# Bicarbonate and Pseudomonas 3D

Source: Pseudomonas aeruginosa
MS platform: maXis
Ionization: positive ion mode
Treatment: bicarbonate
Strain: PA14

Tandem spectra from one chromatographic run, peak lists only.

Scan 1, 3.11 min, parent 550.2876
136.0762[1000],203.1042[591],185.1292[215],366.1662[169],312.2775[149],327.9353[141],326.1177[136],226.1548[132],157.1284[128],178.0459[126],201.1215[126],329.2361[126],331.1721[126],455.6548[124]

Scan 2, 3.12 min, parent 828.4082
488.1971[1000],242.1490[467],828.4086[366],489.2009[344],587.2683[303],341.1474[297],588.2639[147],341.2214[145],453.1588[144],391.1400[100],681.3459[89],471.1807[87],226.9332[86],401.1358[82]

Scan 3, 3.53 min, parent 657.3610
300.1541[1000],245.1241[378],340.1993[254],217.1349[211],358.2130[181],282.1744[178],301.1568[178],159.0896[164],657.3549[147],367.1178[143],459.2814[140],260.1082[135],227.1191[133],510.2956[133]

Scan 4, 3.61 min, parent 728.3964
371.1916[1000],728.3937[308],274.1383[200],455.2608[181],542.2997[145],519.6826[143],629.6946[143],340.1996[135],487.0067[133],542.9526[133],245.1934[131],336.1428[131],185.0981[123],252.7489[121]

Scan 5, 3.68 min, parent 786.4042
300.1540[1000],211.1440[279],301.1576[258],487.2485[237],511.2889[190],510.2937[173],356.1619[167],144.0654[161],369.0898[159],584.3123[142],248.1407[140],341.0555[133],732.8211[133],486.7572[131]

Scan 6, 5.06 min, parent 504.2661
504.2650[1000],486.2395[188],468.2381[131],444.2664[127],412.2881[123],318.8241[121],367.1369[114],135.0792[112],337.2408[112],131.0824[110],469.2479[106],361.6766[104],371.0704[100],285.1742[93]

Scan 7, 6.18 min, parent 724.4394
437.1930[1000],438.1999[387],437.2639[108],519.1979[99],235.1666[89],446.7878[88],202.0981[87],301.1036[85],463.9108[83],447.0400[81],313.3111[80],131.0846[79],556.0413[76],309.2080[75]

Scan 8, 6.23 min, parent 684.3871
270.1837[1000],272.2012[602],437.1948[241],273.2130[185],271.1898[170],272.2660[124],413.2632[119],270.2311[116],389.1130[101],565.1439[101],347.1024[95],412.8456[90],439.2157[90],274.2046[88]

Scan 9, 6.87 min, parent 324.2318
159.0669[1000],172.0762[860],324.2317[587],173.0802[361],184.0768[359],131.0892[242],185.0855[231],198.0909[226],159.1044[217],212.0969[197],199.1335[191],99.0860[168],112.9916[164],123.0791[151]

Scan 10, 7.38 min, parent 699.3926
699.3934[1000],407.2767[354],184.0719[324],315.1020[180],605.4323[174],553.3337[168],222.8876[118],316.1057[115],397.0775[113],265.2531[109],606.4201[106],352.0973[104],156.1150[102],548.3249[102]

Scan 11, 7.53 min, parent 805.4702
527.3172[1000],529.3184[131],381.2643[120],184.0725[117],528.3158[113],549.2950[112],394.4635[63],359.3741[61],172.1395[58],527.3834[56],382.2693[55],283.2893[53],429.1464[53],418.8159[52]

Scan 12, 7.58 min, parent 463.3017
463.3044[1000],156.0753[128],168.0400[124],405.1951[116],185.1144[110],141.0465[109],401.2913[109],233.0893[105],300.2144[103],370.2208[99],79.0519[91],159.1122[91],253.0999[91],323.1796[91]

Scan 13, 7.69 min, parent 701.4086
701.4066[1000],184.0737[792],409.2921[297],315.1054[271],503.2474[245],333.1147[124],316.1118[100],556.3559[98],184.1051[91],401.2193[90],343.2217[84],189.0237[73],333.2371[73],321.2098[71]

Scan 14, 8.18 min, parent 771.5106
195.0032[1000],388.2426[316],771.5111[298],577.5112[265],578.5298[193],405.2930[175],135.1184[171],313.2759[169],184.0689[149],123.1165[147],443.8264[147],616.0127[147],95.0828[145],239.1491[138]

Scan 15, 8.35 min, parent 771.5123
195.0023[1000],184.0712[403],771.5178[279],603.5361[184],359.2559[177],577.5106[168],435.1464[161],304.8959[159],198.0102[157],266.2511[146],121.0826[142],320.2204[135],375.1403[135],443.2320[133]

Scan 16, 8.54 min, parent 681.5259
353.2664[1000],351.2506[737],352.2523[239],354.2680[221],349.2721[172],349.2287[154],351.2928[118],351.2098[91],438.2781[86],306.2438[80],355.2668[78],539.3593[72],431.1951[70],271.1515[69]

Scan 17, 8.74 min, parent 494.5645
494.5642[1000],478.5388[211],242.1807[169],169.0595[116],208.0647[113],313.1778[111],184.0751[103],151.0676[100],367.2934[100],421.3791[97],123.0726[95],144.9927[95],179.1752[95],189.1088[93]

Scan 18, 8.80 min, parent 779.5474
779.5446[1000],452.3172[176],287.1782[163],379.0697[161],98.9831[150],155.0191[150],319.2570[148],373.2291[146],428.4013[140],142.9461[137],184.0809[137],422.8323[137],243.0008[135],395.2021[133]

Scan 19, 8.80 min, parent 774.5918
195.0031[1000],184.0734[701],177.1127[312],421.2610[274],771.5103[227],774.5847[198],133.0841[189],618.5164[158],343.3275[152],168.0708[141],308.3102[141],489.2552[141],299.3023[139],353.2693[139]

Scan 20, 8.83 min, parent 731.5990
184.0734[1000],731.5910[110],133.0879[98],185.0750[94],589.5170[89],421.2561[76],397.2321[76],380.3055[70],221.1447[59],375.2790[59],124.0934[58],330.1530[56],389.2595[53],85.1037[52]

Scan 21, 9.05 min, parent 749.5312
577.5193[1000],184.0744[948],578.5204[674],204.0925[278],266.2495[232],579.5243[224],407.2704[208],313.2709[183],339.2822[151],434.3341[145],308.1534[139],338.3478[137],135.1139[135],343.2577[133]

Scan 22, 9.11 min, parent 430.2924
430.2906[1000],120.0809[365],123.1165[361],324.3263[344],318.1709[281],95.0886[278],121.0629[248],133.1134[183],428.3493[165],255.2104[152],110.0736[150],135.0792[150],241.1247[146],384.2696[146]

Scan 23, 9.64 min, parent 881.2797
471.1049[1000],473.1021[569],472.1038[216],474.1099[151],184.0695[117],286.0408[96],473.1628[92],305.9785[90],475.0970[88],417.3324[84],471.1961[68],201.1723[68],101.0966[65],447.3446[62]

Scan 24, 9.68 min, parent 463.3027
463.3033[1000],124.0854[519],461.3283[490],461.3555[332],112.0764[295],407.2514[291],214.2515[282],195.1035[278],460.4137[270],249.2596[266],281.2035[266],209.1123[245],242.2917[245],240.2262[241]

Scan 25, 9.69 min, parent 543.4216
543.4213[1000],176.0859[254],264.1267[188],299.2714[174],135.0838[169],401.3788[162],124.0845[160],541.4459[160],151.0699[153],391.2801[151],499.4735[149],81.0670[146],185.0819[146],243.1744[146]

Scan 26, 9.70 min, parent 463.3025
463.3043[1000],461.3575[149],360.0263[125],149.1071[124],298.2749[120],99.0820[118],282.7322[118],135.1161[116],214.2456[116],139.1114[113],417.3364[113],448.9837[111],125.0829[109],423.2862[107]

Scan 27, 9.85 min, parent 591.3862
591.3862[1000],479.2660[216],589.4437[144],124.0846[131],480.2607[113],541.4625[96],109.1008[92],313.2760[92],589.4039[91],127.1098[86],291.2329[83],279.1972[82],195.1341[81],268.2725[81]

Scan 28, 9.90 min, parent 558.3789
558.3795[1000],500.3672[914],254.1411[833],446.2547[833],388.2473[814],386.2364[628],124.0862[571],107.0849[567],236.1264[562],190.1228[462],342.1834[390],501.3767[386],252.1195[371],197.0790[367]

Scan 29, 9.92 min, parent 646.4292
646.4268[1000],586.4067[308],264.2673[250],216.1345[218],644.5839[207],223.0948[205],311.1617[198],644.4175[198],474.2818[169],234.1497[149],587.4075[147],298.1620[142],280.1554[140],445.3377[137]

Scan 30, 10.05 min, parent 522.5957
522.5949[1000],270.3173[98],101.0730[75],81.0689[59],282.3215[57],324.3458[55],271.3221[54],124.0836[53],85.0597[50],519.3994[50],86.0974[48],468.4949[47],497.3526[46],150.0296[44]

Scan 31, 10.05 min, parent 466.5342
466.5348[1000],423.3035[79],210.1117[76],113.0593[64],377.2868[63],463.8983[63],121.0258[57],101.0807[56],197.1693[56],302.1810[52],123.1189[51],371.3348[49],379.2946[49],399.3030[48]

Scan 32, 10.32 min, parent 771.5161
195.0021[1000],184.0727[735],577.5145[379],771.5106[360],407.3785[212],389.3498[198],109.0997[169],188.1203[167],108.0889[165],158.9642[162],176.9918[157],664.5157[157],124.0823[155],120.9645[146]

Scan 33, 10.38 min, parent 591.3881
591.3891[1000],264.2663[719],480.2628[406],481.2814[320],213.0765[254],252.2719[225],219.1733[210],207.1365[200],137.0625[181],327.1366[174],472.2623[174],251.1303[171],291.1974[169],587.4058[166]

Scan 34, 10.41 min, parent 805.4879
184.0735[1000],471.2369[830],415.1746[798],527.2994[711],416.1796[321],528.3033[298],564.2436[267],472.2437[258],731.4116[240],163.1110[238],283.9950[235],563.2272[195],675.3575[193],147.0704[186]

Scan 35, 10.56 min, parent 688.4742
269.1021[1000],688.4774[849],251.0908[818],270.1027[576],631.4152[474],233.0803[461],686.4597[419],628.4693[417],159.0845[383],223.0878[365],252.0929[325],632.4238[260],205.0879[245],308.1544[245]

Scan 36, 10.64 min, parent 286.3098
186.0560[1000],175.0629[915],188.0704[573],146.0600[365],147.0674[236],187.0563[190],176.0682[139],201.0739[139],200.0690[113],202.0895[102],133.0528[88],251.2027[70],130.0636[68],148.0844[64]

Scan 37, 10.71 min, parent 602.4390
225.0766[1000],602.4366[1000],600.4185[562],207.0637[390],179.0688[344],545.3766[220],124.0859[216],337.2021[192],433.2588[185],546.3877[181],226.0793[157],490.3031[156],281.1369[146],488.3001[139]

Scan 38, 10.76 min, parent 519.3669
519.3668[1000],480.5134[489],407.2403[484],517.4167[470],295.1166[283],120.0780[233],124.0860[210],408.2424[185],153.1168[180],72.0222[167],481.5149[155],445.3771[151],383.0314[144],427.3898[144]

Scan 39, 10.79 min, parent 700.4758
184.0742[1000],700.4747[684],320.1504[160],256.1292[123],519.3615[117],529.3341[101],185.0752[99],321.1506[85],124.0831[82],256.0498[75],640.4667[73],219.0882[72],109.0708[70],183.9561[70]

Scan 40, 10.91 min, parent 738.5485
738.5471[1000],184.0731[488],260.1643[195],209.0810[85],161.9608[80],734.5736[79],459.3756[75],253.0708[70],259.2006[70],282.3350[70],321.1783[69],124.0913[68],433.3284[66],343.2266[64]

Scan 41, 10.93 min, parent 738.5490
738.5497[1000],184.0716[483],260.1668[122],253.0647[120],163.0721[94],736.4739[75],201.1358[67],164.0147[62],313.2129[60],455.2735[60],351.1060[58],271.0832[57],351.8962[56],273.9380[55]

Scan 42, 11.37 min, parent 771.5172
195.0010[1000],771.5154[356],603.5137[222],578.5172[191],249.1909[186],194.1166[179],184.0715[175],148.9762[172],291.0282[165],132.0995[151],305.2434[151],175.0037[149],522.5966[149],276.1997[141]

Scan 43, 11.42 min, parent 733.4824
184.0735[1000],733.4843[285],628.6176[86],360.1320[80],592.5165[75],295.1898[73],189.0921[68],383.2571[67],461.0893[67],262.1832[66],617.5019[66],318.0187[64],115.0739[62],279.2336[62]

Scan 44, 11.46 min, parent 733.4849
733.4808[1000],184.0737[763],731.5229[190],185.0723[179],264.2715[148],673.4798[129],515.0441[111],532.5072[109],272.2657[104],124.0912[100],591.5471[98],730.5235[93],244.0867[89],101.0726[88]

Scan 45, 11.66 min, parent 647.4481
647.4525[1000],264.2674[661],535.3262[260],124.0885[232],282.2903[206],101.0687[191],211.0640[162],265.2727[153],536.3221[151],266.2744[148],305.1567[125],644.5145[119],645.5991[116],248.1659[114]

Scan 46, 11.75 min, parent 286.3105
175.0630[1000],186.0553[866],188.0718[524],146.0598[473],147.0681[238],187.0579[210],174.0529[195],189.0756[150],192.2129[135],200.0686[135],172.0942[124],131.0505[119],202.0877[119],124.0867[116]

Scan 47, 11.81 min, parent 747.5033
747.4968[1000],251.0870[400],577.5212[284],744.5309[282],269.0980[257],603.5385[211],709.3760[209],745.5289[202],688.4812[166],205.0801[161],270.1148[161],321.1669[161],710.3812[152],709.4350[148]

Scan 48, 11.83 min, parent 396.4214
396.4194[1000],394.3457[237],228.2335[187],134.0670[153],150.0675[153],154.9450[151],264.2603[145],301.1832[139],200.2028[125],144.1370[122],164.9979[122],91.0541[118],129.0761[118],160.1294[116]

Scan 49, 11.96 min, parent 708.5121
607.3900[1000],551.3285[644],663.4522[596],495.2659[566],608.3946[363],552.3293[254],496.2727[226],664.4568[222],609.3981[106],184.0783[80],439.2053[71],665.4528[66],551.4821[60],303.1841[52]

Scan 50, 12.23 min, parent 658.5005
225.0754[1000],658.4993[590],601.4459[251],179.0725[226],549.3373[196],226.0780[189],243.0840[164],207.0695[149],489.3188[149],355.2133[120],161.0613[108],189.0545[102],656.4888[84],263.0691[80]

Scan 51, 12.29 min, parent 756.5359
756.5379[1000],184.0720[184],445.0835[153],135.1207[126],166.9029[121],251.1115[121],229.1245[113],265.1203[113],492.5496[111],618.5190[109],146.9787[104],464.3989[103],321.1591[98],607.3798[98]

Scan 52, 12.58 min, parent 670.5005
670.5066[1000],558.3708[146],667.3979[144],668.4057[135],333.2410[133],97.0987[129],149.1339[129],399.3267[129],559.3729[127],298.1756[125],96.9214[123],419.3573[121],193.1897[119],344.2233[119]

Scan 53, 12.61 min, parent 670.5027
670.5044[1000],558.3875[330],277.1522[178],283.2766[160],118.0875[146],83.0823[138],364.2829[134],124.0855[132],348.2370[132],133.0851[125],373.1917[125],229.1973[119],645.6884[119],286.1726[117]

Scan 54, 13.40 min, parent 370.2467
124.0866[1000],268.2614[374],125.0892[271],148.0844[197],255.1245[143],167.0133[139],361.8388[139],286.8177[132],165.1131[130],190.1020[130],206.1420[128],52.9763[124],230.1455[122],245.8754[122]
